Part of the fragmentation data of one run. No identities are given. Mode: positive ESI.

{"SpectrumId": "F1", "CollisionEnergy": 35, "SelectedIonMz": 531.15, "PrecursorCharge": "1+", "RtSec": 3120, "mzs": [176.99, 177.99, 338.20, 514.08], "intensities": [7, 3, 2, 100]}

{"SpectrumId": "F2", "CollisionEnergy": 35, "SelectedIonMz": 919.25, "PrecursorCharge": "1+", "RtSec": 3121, "mzs": [287.01, 288.13], "intensities": [100, 22]}

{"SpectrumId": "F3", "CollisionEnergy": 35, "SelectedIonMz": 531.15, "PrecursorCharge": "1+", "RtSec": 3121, "mzs": [177.14, 307.07, 341.23, 360.87, 370.29, 379.32, 413.45, 443.36, 472.99, 487.35, 488.74, 515.12], "intensities": [3, 4, 3, 3, 4, 6, 5, 3, 3, 2, 3, 100]}

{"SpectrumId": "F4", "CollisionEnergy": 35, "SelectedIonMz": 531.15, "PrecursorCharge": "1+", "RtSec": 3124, "mzs": [176.96, 513.07], "intensities": [8, 100]}

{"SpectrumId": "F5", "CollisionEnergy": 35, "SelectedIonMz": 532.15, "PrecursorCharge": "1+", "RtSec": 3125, "mzs": [176.92, 177.94, 338.05, 514.10], "intensities": [4, 2, 3, 100]}

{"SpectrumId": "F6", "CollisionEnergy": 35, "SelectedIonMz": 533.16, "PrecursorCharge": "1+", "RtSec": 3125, "mzs": [176.96, 177.92, 179.03, 513.28, 515.09], "intensities": [4, 4, 2, 3, 100]}

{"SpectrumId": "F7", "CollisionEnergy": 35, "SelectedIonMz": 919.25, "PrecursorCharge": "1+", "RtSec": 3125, "mzs": [287.02], "intensities": [100]}

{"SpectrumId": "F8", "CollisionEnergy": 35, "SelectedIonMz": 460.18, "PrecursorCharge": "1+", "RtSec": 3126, "mzs": [154.01, 163.00, 195.06, 212.38, 221.11, 235.19, 247.99, 249.01, 261.07, 266.06, 285.13, 302.98, 309.37, 321.15, 361.12, 389.11, 404.49, 406.88, 407.51, 424.89, 442.24], "intensities": [6, 11, 100, 3, 2, 4, 3, 2, 8, 2, 7, 18, 5, 4, 2, 6, 4, 6, 5, 2, 4]}

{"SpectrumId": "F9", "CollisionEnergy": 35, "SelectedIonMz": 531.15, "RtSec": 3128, "mzs": [176.91, 513.10], "intensities": [8, 100]}

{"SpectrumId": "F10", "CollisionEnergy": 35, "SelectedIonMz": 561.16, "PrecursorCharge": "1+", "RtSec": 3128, "mzs": [174.99, 206.98, 362.41, 363.02, 364.07, 451.07, 542.57, 543.22], "intensities": [4, 24, 3, 19, 16, 3, 12, 100]}

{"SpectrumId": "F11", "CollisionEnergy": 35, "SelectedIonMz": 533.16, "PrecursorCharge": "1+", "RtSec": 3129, "mzs": [176.89, 177.96, 339.22, 513.10, 515.10], "intensities": [7, 4, 2, 2, 100]}

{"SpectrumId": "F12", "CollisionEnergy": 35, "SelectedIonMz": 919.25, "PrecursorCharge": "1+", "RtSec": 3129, "mzs": [287.01], "intensities": [100]}

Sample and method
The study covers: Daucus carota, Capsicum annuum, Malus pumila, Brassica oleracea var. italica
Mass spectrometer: LTQ-FT (Thermo Fisher Scientific)
Run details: isolate: KDRI2022_SE62_KP004; tissue: root; organism: Daucus carota
Title: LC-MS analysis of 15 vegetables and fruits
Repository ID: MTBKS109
